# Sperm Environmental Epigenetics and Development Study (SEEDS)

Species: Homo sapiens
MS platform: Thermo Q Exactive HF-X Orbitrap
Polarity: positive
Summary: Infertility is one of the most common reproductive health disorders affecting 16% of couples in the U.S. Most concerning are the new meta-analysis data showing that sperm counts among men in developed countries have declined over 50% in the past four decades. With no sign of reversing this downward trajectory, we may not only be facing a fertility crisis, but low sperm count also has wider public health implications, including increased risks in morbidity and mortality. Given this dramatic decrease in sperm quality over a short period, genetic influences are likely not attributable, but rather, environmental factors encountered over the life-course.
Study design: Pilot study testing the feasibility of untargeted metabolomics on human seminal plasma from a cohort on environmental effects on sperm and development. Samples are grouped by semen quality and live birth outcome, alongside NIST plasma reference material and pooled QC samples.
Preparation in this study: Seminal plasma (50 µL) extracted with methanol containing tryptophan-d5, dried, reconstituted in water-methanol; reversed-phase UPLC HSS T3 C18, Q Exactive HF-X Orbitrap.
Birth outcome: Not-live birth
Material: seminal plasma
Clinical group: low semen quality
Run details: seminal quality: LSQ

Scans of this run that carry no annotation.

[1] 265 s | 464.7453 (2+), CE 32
strong (>30%): 70.0653 84.0445 84.0808 129.1022 148.0605 431.8886 435.8926 436.2266 445.8953 446.2281 451.9001 457.9019
medium (5-30%): 72.0809 101.0706 102.0549 110.0721 130.0497 432.2249 439.8929 452.2307 458.2322 582.3364

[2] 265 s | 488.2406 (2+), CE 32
strong (>30%): 72.0808 84.0444 129.1022 130.0499 147.0764 234.1083
medium (5-30%): 70.0288 84.0808 101.0710 145.0609 173.0556 199.0714 217.0817 226.1187 239.1499 240.1340 244.1295 272.1237 355.1615 576.2988 704.3568 742.3723

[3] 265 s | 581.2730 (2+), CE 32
strong (>30%): 84.0445 129.1024 130.0500 141.0662 147.0765 159.0764 187.0717 234.1084
medium (5-30%): 84.0809 101.0711 102.0549 199.0725 217.0821 239.1505 240.1334 272.1222 576.3004 581.2725 704.3563 829.3830 928.4357 1015.4609

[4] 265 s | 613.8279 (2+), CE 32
strong (>30%): 613.8284
medium (5-30%): 110.0709 129.1023 658.3531
weak (<5%): 141.1016 157.0969 185.0916 197.1030 222.1228 235.0941 240.1347 332.1459 434.2626 494.2592 496.7994 530.9600 549.3077 604.8252 605.3237 659.3493 867.4944 987.5081

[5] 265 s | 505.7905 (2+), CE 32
strong (>30%): 129.1023 505.7913
medium (5-30%): 84.0808 116.0706 442.2805
weak (<5%): 70.0652 197.1027 214.1254 222.1243 229.1559 240.1346 386.2263 391.7149 434.2618 434.7639 448.2624 457.2663 496.7890 497.2795 570.3753 657.3949 771.4482

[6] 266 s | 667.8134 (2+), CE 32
strong (>30%): 101.0708 110.0712 129.1027 187.0717 193.0821 216.0979 615.2828 640.8336 658.8184 667.8148
medium (5-30%): 106.0504 159.0774 181.0602 303.1272 559.7823 646.2982 649.8148 650.3164 658.3071 659.3082 927.4500 1014.4820

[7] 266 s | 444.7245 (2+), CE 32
strong (>30%): 72.0809 84.0444 129.1023 226.0813 240.1340 337.1505
medium (5-30%): 84.0808 101.0711 102.0549 118.0865 181.0612 226.1212 239.1503 336.1671 354.1773 355.1617 361.2080 372.1884 471.2582 472.2404 489.2674 645.3526

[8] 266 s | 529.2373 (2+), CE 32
strong (>30%): 480.2491 480.7505
medium (5-30%): 408.7026 414.7018 423.7070 465.2439 465.7446 471.2429 529.2386
weak (<5%): 222.6558 424.2079 471.7422

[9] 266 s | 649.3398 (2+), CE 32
strong (>30%): 649.3399
medium (5-30%): 105.0659 129.1023 216.0963 724.4050 1082.5819
weak (<5%): 130.0501 147.0762 181.0609 199.0717 234.1087 256.0904 508.3208 512.2443 532.7872 611.3094 619.3844 640.3322 640.8306 852.4955 981.5547 1064.5719

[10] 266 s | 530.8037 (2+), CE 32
strong (>30%): 129.1023 481.2514 530.8043
medium (5-30%): 84.0808 86.0962 110.0717 147.0769 186.1236 203.1031 234.1080 409.7048 415.7701 419.2251 424.7096 466.2458 472.2583 480.2508 481.7524 490.2605 589.3314
weak (<5%): 84.0444 466.7483

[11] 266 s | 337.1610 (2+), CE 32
strong (>30%): 84.0809 129.1024 442.2762
medium (5-30%): 70.0651 84.0447 86.0964 116.0704 129.1245 197.1031 214.1281 222.1238 240.1354 331.8550 386.2262 386.7268
weak (<5%): 130.1063 139.0879 153.1030 171.1118 277.1768 285.6920 329.2090

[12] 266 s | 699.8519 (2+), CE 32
strong (>30%): 699.8536
medium (5-30%): 110.0713 129.1022 141.1021 169.0970 186.1237 214.1183 486.2564 690.8511 691.3417
weak (<5%): 127.0866 130.0863 147.1129 234.1445 239.1509 321.1767 458.2361 593.2979 941.4689 971.4902 1086.5226 1185.5894

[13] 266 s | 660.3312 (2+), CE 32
strong (>30%): 660.3297
medium (5-30%): 110.0714 596.3107 651.8082
weak (<5%): 101.0705 129.0657 129.1027 136.9813 543.7767 544.2676 578.2803 587.2784 596.8004 637.8191 638.3156 642.2998 643.2792 650.3177 650.8036 651.3126 806.3513 852.4843

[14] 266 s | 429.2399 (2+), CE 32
strong (>30%): 72.0808 110.0715 129.1024
medium (5-30%): 60.0446 70.0655 84.0446 84.0809 86.0965 105.0655 130.0865 147.1141 171.1486 199.1451 216.0963 429.2367 486.2499 486.7510 543.7629 544.2609 593.2952 593.8005
weak (<5%): 101.0710

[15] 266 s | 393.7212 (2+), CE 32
strong (>30%): 72.0809 86.0965 105.0660 129.1023 216.0982
medium (5-30%): 55.0547 60.0446 84.0444 84.0808 102.0550 110.0708 181.0616 183.1513 185.1656 199.0724 240.1337 330.1926 362.2065 370.7151 371.2167 379.7248 687.3702

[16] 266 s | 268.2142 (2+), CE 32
strong (>30%): 259.7012 268.2146
medium (5-30%): 58.0656 84.0808 112.1120 121.0845 172.0618 213.1610 250.6967 259.2083 260.2034 407.2898 478.3665
weak (<5%): 84.0441 136.0618 205.1239 222.1661 232.0818 250.0949 251.2009 389.2813 390.2766

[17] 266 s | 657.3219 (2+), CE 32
strong (>30%): 657.3267
medium (5-30%): 110.0715 129.1026 648.8091
weak (<5%): 101.0707 105.0661 209.1374 216.0979 261.1567 318.1775 337.1516 396.1929 540.7668 541.2708 549.7763 593.2917 634.8153 635.3120 639.3126 648.3137 649.3126 741.0405

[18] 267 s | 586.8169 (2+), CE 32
strong (>30%): 84.0808 110.0717 116.0706 129.1023 517.7906 518.2911 538.7968 544.7960 550.7985 559.8010 560.3029 577.8121 578.3116 586.8127
medium (5-30%): 84.0444 442.2784 505.7921 545.2982 551.2975 552.2944 568.8063 569.3099

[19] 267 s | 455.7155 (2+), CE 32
strong (>30%): 72.0809 84.0445 84.0808 110.0713 129.1023 251.1388 446.7118 455.7151 543.7630
medium (5-30%): 102.0549 130.0867 147.1133 152.0707 156.0767 279.1360 406.1806 447.2098 449.5551 449.8882 486.2511 486.7473 544.2577

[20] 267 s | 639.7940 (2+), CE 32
strong (>30%): 101.0711 106.0500 129.1024 175.0715 193.0820 216.0980 337.1517 355.1615 383.1564 639.7961 754.3364 853.4080
medium (5-30%): 105.0659 181.0608 199.0710 240.1361 303.1301 511.2141 578.2681 587.2686 621.7825 871.4241

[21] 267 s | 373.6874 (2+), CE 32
strong (>30%): 72.0809
medium (5-30%): 55.0546 169.0973 187.1077 215.1023 239.1497 433.2069 532.2725 647.3026
weak (<5%): 112.0873 373.6850 416.1805 533.2780 648.3009

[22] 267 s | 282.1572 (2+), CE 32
strong (>30%): 110.0714 241.1438 250.1495 259.1546 282.1582
medium (5-30%): 109.0639 199.1153 218.1430 227.1460 236.1527 241.6436 250.6490 259.6565 273.1510 273.6559 300.0632
weak (<5%): 83.0606 227.6451 264.1488 344.2239 390.2294 408.2403

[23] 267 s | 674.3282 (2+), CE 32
strong (>30%): 674.3307
medium (5-30%): 101.0713 129.1025 355.1609 477.2427 552.2928 576.3098 665.3239 665.8242 691.3351 819.4290 947.4932
weak (<5%): 181.0604 216.0984 239.1504 240.1336 284.0893 337.1494 373.1777 465.7380 552.7983 609.8116

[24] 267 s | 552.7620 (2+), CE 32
strong (>30%): 84.0445 101.0711 129.1024 130.0501 147.0766 234.1085 355.1613
medium (5-30%): 84.0809 102.0551 110.0715 181.0610 199.0714 217.0820 239.1504 240.1345 337.1495 383.1560 397.2779 576.3039 704.3587 754.3381 853.4084

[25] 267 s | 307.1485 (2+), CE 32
strong (>30%): 266.1355 289.1378 298.1435
medium (5-30%): 110.0715 224.1077 266.6368 275.1403 275.6422 289.6393 298.6444 307.1507 422.2006

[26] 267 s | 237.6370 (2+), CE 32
strong (>30%): 146.0965 192.1020 223.0636
medium (5-30%): 70.0651 73.0469 86.0967 88.0394 107.0521 124.0391 132.1024 146.0597 159.0764 207.0323 207.0706 222.9766 224.0646 225.0792 246.1573 283.1542 288.2031 308.1362 359.2386

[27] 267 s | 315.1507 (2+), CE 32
strong (>30%): 110.0711 234.1552 292.1479 306.1460 315.1486
medium (5-30%): 84.0447 156.0781 183.1198 225.1500 225.6501 234.6555 243.1592 243.6587 257.1584 257.6603 266.1648 283.0492 283.1431 283.6450 292.6496 301.0605 306.6517

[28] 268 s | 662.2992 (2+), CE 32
strong (>30%): 110.0717 130.0499 141.0659 147.0767 159.0769 234.1088 653.2892 653.7921 662.2913
medium (5-30%): 101.0710 102.0548 129.1024 187.0715 217.0812 355.1613 560.2628 614.2832 620.2779 635.2753 644.2771 652.7590 1072.4735

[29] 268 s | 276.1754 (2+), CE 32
strong (>30%): 235.1622 244.1677 253.1728 276.1791
medium (5-30%): 110.0714 226.1569 230.1384 235.6620 244.6662 253.6742 258.1308 267.1703 267.6718 396.2758
weak (<5%): 378.2658

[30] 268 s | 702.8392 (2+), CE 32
strong (>30%): 702.8427
medium (5-30%): 110.0715 129.1023 552.2920 576.3119 609.8073 691.3373 819.4348
weak (<5%): 101.0706 141.0659 159.0769 216.0992 240.1349 355.1676 477.2375 552.7955 610.3062 693.8447 694.3306 947.5012 964.5079 965.4886

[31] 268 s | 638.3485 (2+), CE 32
strong (>30%): 129.1024 638.3485
medium (5-30%): 105.0659 110.0713 130.0503 147.0773 181.0609 186.1228 199.0722 216.0979 234.1100 419.2250 490.2640
weak (<5%): 209.1405 217.0843 240.1346 257.1628 565.3195 589.3300 629.3428 629.8437 687.3611

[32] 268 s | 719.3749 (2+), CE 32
strong (>30%): 129.1023 677.3597 692.3586 710.3741 710.8638
medium (5-30%): 105.0662 110.0714 130.0501 147.0763 186.1233 199.0719 216.0993 234.1089 490.2687 638.3546 677.8480 683.3486 683.8509 692.8589 701.3572 701.8724 713.0012

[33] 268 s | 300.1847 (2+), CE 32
strong (>30%): 243.6429 300.1848
medium (5-30%): 70.0653 86.0966 112.0876 166.1145 175.1193 222.6579 244.1436 282.0514 291.6738
weak (<5%): 84.0447 110.0590 128.0706 136.0764 222.1209 223.1577 234.6374 261.6550 269.1236 278.6657 302.0574

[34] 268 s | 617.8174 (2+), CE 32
strong (>30%): 130.0500 147.0766
medium (5-30%): 86.0966 101.0711 110.0713 129.1024 145.0613 216.1340 218.1134 275.1341 362.1674 586.3145 608.8059 617.8176 873.4606 1088.5668
weak (<5%): 129.0658 148.0793 201.0864 609.3043

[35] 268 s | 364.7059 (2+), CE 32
strong (>30%): 308.1641 364.7062
medium (5-30%): 70.0653 84.0445 86.0965 102.0552 110.0593 112.0872 128.0708 166.1139 175.1191 222.6562 230.6351 286.6432 287.1787 308.6659 343.1847
weak (<5%): 82.0652 115.0868 257.1128 287.6779 356.1936

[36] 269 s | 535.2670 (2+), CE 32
strong (>30%): 110.0714 171.1492 535.2665
medium (5-30%): 84.0444 86.0966 187.1083 199.1446 225.0982 239.1510 243.1087 314.1728 369.6800 378.6843 468.7487 482.7438 486.2582 514.2650 526.2622 526.7621 756.3606 827.4269 871.3928

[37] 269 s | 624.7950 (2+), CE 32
strong (>30%): 602.8005 603.2980
medium (5-30%): 101.0713 110.0717 125.0715 129.1023 173.0920 183.0760 216.0980 579.2791 579.7670 587.7947 588.2964 594.2872 594.7862 607.4585 624.8043 736.3411
weak (<5%): 112.0866 159.0760 563.4585 736.0045

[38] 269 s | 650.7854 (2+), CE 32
strong (>30%): 129.1023 185.0922 434.1878 867.4698
medium (5-30%): 106.0500 145.0609 157.0973 175.0714 186.0877 193.0818 214.0808 224.1020 232.0925 240.1343 242.1144 329.1467 569.3047 598.3080 641.8209 642.3195 754.3852 868.4727

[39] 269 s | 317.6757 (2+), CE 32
strong (>30%): 130.0501 294.6732 317.6761
medium (5-30%): 84.0445 85.0286 86.0603 110.0714 156.0768 203.6281 226.6303 245.1471 254.1519 268.1494 295.1743 308.6710 350.2318 505.3051
weak (<5%): 185.0964 204.1291 277.1553 291.1537 452.2570

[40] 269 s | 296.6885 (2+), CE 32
strong (>30%): 299.0617
medium (5-30%): 84.0809 243.1775 251.1756 265.0207 265.1728 281.0509 283.0306 296.6881 308.2223
weak (<5%): 264.6670 274.1807

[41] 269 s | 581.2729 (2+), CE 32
strong (>30%): 84.0443 130.0501 141.0663 147.0766 159.0761 234.1084
medium (5-30%): 84.0809 101.0710 102.0549 129.1023 187.0721 217.0811 226.1193 244.1307 355.1610 488.2454 576.3047 581.2749 704.3540 928.4237 975.4980 1015.4537

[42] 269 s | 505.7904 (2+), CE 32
strong (>30%): 129.1024 505.7917
medium (5-30%): 84.0808 116.0711 434.2664 442.2772
weak (<5%): 70.0651 84.0445 86.0961 110.0717 112.0871 197.1036 216.1357 222.1243 240.1345 386.2295 391.7131 448.2593 496.7858 570.3700 657.4034 771.4564

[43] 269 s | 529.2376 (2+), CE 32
strong (>30%): 110.0715 480.2490 480.7520
medium (5-30%): 84.0449 86.0964 101.0716 112.0873 129.1025 130.0510 147.0774 156.0779 408.7035 423.7091 465.2437 465.7457 471.2416 513.9902 514.2360 518.2485 518.4945 518.7490 524.9973

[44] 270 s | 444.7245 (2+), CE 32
strong (>30%): 72.0809 84.0445 84.0808 86.0965 110.0714 126.0552 129.1026 201.1230
medium (5-30%): 70.0652 88.0393 101.0712 102.0540 129.0668 136.0761 147.0764 156.0772 226.0794 239.1490 240.1371 337.1491 530.9662 531.2993

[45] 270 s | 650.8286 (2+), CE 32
strong (>30%): 434.1876 650.8285
medium (5-30%): 129.1024 145.0612 157.0974 185.0922 193.0815 224.1035 240.1336 329.1484 598.3044 641.8237 642.3312 867.4697 868.4768
weak (<5%): 175.0715 186.0878 232.0923 242.1124 435.1912 569.3070 754.3851

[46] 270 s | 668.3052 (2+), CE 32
strong (>30%): 101.0711 102.0552 106.0502 129.1023 141.0662 159.0766 175.0718 187.0709 193.0821 216.0985 615.7872 659.3029 668.3078 928.4402
medium (5-30%): 105.0661 226.1198 239.1501 240.1368 303.1307 355.1620 659.7961 1015.4760

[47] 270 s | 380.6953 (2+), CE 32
strong (>30%): 72.0809 129.1024
medium (5-30%): 84.0809 88.0394 101.0711 118.0865 127.0502 145.0609 173.0559 222.1236 226.1186 239.1497 240.1336 244.1276 272.1243 294.6720 355.1609 361.2091 372.1885 471.2570 472.2440 489.2645

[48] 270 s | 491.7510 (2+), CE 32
strong (>30%): 72.0809 110.0714 156.0768 171.1491 491.7510
medium (5-30%): 70.0654 84.0444 84.0808 129.1023 187.1078 199.1441 239.1511 335.1708 442.2178 532.2686 669.3315 784.3564 785.3542
weak (<5%): 112.0873 215.1033 267.1086 486.2611

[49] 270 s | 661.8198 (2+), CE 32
strong (>30%): 661.8195
medium (5-30%): 129.1024 456.1695 754.3381
weak (<5%): 110.0719 147.0777 222.1229 234.1094 240.1339 542.2554 569.2726 609.2931 614.2736 618.3084 620.2818 644.3086 652.8156 653.3071 755.3448 861.4520 882.4333 1083.5076

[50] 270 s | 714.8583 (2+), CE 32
strong (>30%): 714.8611
medium (5-30%): 129.1025 130.0499 147.0769 234.1090 240.1357 562.2486 867.4727
weak (<5%): 101.0710 110.0713 157.0972 185.0931 217.0821 222.1238 224.1026 329.1459 569.3077 675.3277 705.8571 706.3481 754.3732 868.4719

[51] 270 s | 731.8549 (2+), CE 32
strong (>30%): 110.0714 434.1873 683.8337 704.8398 722.8522 723.3348
medium (5-30%): 129.1024 136.0757 185.0920 209.1390 237.1254 402.1772 643.2903 643.6243 643.9750 684.3270 689.8301 690.3280 695.8368 705.3301 713.8398 714.3427

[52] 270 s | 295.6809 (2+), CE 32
strong (>30%): 84.0809 86.0966 242.1709 264.1651 295.6802 306.2064
medium (5-30%): 84.0441 110.0711 130.0863 132.1024 156.0768 241.1617 242.6705 250.1668 250.6680 264.6681 272.6779 273.1720 273.6758 277.1472 307.2085 435.2823

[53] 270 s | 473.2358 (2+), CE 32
strong (>30%): 72.0809 84.0445 84.0809 87.0554 102.0551 118.0862 129.1024 141.0660 159.0766 187.0719 239.1500 240.1342 361.2087
medium (5-30%): 101.0710 124.0396 172.0717 226.1216 233.1135 271.1402 337.1505 489.2683 759.3963

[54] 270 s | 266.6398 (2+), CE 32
strong (>30%): 84.0445 86.0965 101.0711
medium (5-30%): 69.0700 99.0551 117.0665 120.0810 127.0504 129.0660 132.1022 145.0608 197.1290 198.0977 226.6116 235.1242 240.0976 243.1327 255.1095 273.1193 290.1477 308.1589 366.1436

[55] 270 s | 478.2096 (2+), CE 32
strong (>30%): 110.0715
medium (5-30%): 72.0808 83.0599 84.0445 84.0808 88.0393 102.0547 111.0746 129.1019 136.0762 403.6923 447.2066 456.2146 456.7157 472.9754
weak (<5%): 70.0654 86.0967 93.0450 101.0709 209.1372 389.6922 473.2270

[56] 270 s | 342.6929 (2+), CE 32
strong (>30%): 286.1523 342.6925
medium (5-30%): 70.0654 77.5893 84.0443 84.0807 86.0958 110.0709 207.1229 222.6535 241.0818 286.6521 313.1721 313.6711 504.8359
weak (<5%): 53.7198 74.5978

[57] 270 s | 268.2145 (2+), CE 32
strong (>30%): 112.1121 136.0619 259.7018 268.2146
medium (5-30%): 58.0653 81.0697 84.0445 84.0809 86.0962 98.0963 101.0706 120.0806 121.0844 172.0604 213.1613 232.0858 250.0938 250.6979 251.1968 259.2093 260.2048 407.2924

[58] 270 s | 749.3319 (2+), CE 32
strong (>30%): 106.0501 110.0716 141.0661 159.0766 187.0711 193.0816 216.0982 303.1296 740.3307 740.8215 749.3253
medium (5-30%): 105.0660 129.1020 175.0713 181.0611 210.1129 408.1720 644.2883 687.8071 731.3262 731.8146 741.3124

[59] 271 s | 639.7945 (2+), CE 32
strong (>30%): 110.0716 129.1023
medium (5-30%): 101.0709 105.0654 106.0496 175.0719 181.0602 193.0814 199.0719 209.1392 216.0972 227.0643 237.1287 337.1482 355.1613 402.1748 550.9303 551.2632 578.2665 754.3336 757.3665 853.3933

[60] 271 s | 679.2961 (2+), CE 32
strong (>30%): 679.2967
medium (5-30%): 141.0661 159.0766 528.7511 529.2312 586.2639
weak (<5%): 101.0711 102.0550 106.0502 124.0396 129.1025 187.0718 193.0827 324.0815 355.1598 430.1558 586.7594 644.2521 670.2930 670.7890 900.4026 1171.5321
